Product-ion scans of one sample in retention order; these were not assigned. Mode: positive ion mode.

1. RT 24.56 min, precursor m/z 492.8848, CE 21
strong (>30%): 102.128 158.964 356.908
medium (5-30%): 98.078 172.876 180.109 244.742 340.064 403.328 452.814

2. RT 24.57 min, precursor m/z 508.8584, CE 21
strong (>30%): 168.147 261.715 352.202 372.033 460.393 473.975

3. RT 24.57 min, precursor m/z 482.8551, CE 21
strong (>30%): 184.708 206.132 261.566 265.225 313.827 370.520

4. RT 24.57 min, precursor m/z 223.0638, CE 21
strong (>30%): 203.086 223.063
medium (5-30%): 50.034 59.087 90.102 149.023 152.124

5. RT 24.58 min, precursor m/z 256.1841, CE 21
strong (>30%): 256.184
medium (5-30%): 194.009
weak (<5%): 51.073

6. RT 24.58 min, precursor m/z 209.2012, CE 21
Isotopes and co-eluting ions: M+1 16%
strong (>30%): 209.201
weak (<5%): 52.991 80.960 81.890 124.930 161.107 185.138

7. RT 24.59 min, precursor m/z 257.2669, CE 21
strong (>30%): 203.086 257.266
medium (5-30%): 63.934 71.992 127.975 132.944 149.075 170.995 175.824 177.030 237.206 245.129 248.209

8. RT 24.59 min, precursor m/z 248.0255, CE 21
strong (>30%): 248.025
medium (5-30%): 52.547 57.921 78.117 204.823

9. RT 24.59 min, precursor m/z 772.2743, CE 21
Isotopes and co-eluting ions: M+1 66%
strong (>30%): 84.873 285.277 320.832 359.824 631.172

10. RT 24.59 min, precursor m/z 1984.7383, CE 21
strong (>30%): 203.085
medium (5-30%): 271.285 500.448

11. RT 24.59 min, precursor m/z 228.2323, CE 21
strong (>30%): 228.232
medium (5-30%): 60.625 75.558 94.791 181.402
weak (<5%): 57.377 62.859 98.830 100.305

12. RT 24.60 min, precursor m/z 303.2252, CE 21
strong (>30%): 102.128 203.085
medium (5-30%): 69.060 79.052

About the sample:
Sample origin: Homo sapiens; human cytomegalovirus
Mass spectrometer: Thermo Orbitrap Exploris 240
Study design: Human foreskin fibroblasts infected with HCMV were treated with the viral DNA synthesis inhibitor phosphonoacetic acid or water vehicle. The study tests whether late viral gene expression is required for the increase in phosphatidylcholine lipids seen in infection.
This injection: method: positive mode, reversed phase C18; strain: primary human foreskin fibroblasts (HFF); material: cultured primary fibroblast cells; time: 72 hours post infection; treatment: HCMV infection with vehicle (water)
Project: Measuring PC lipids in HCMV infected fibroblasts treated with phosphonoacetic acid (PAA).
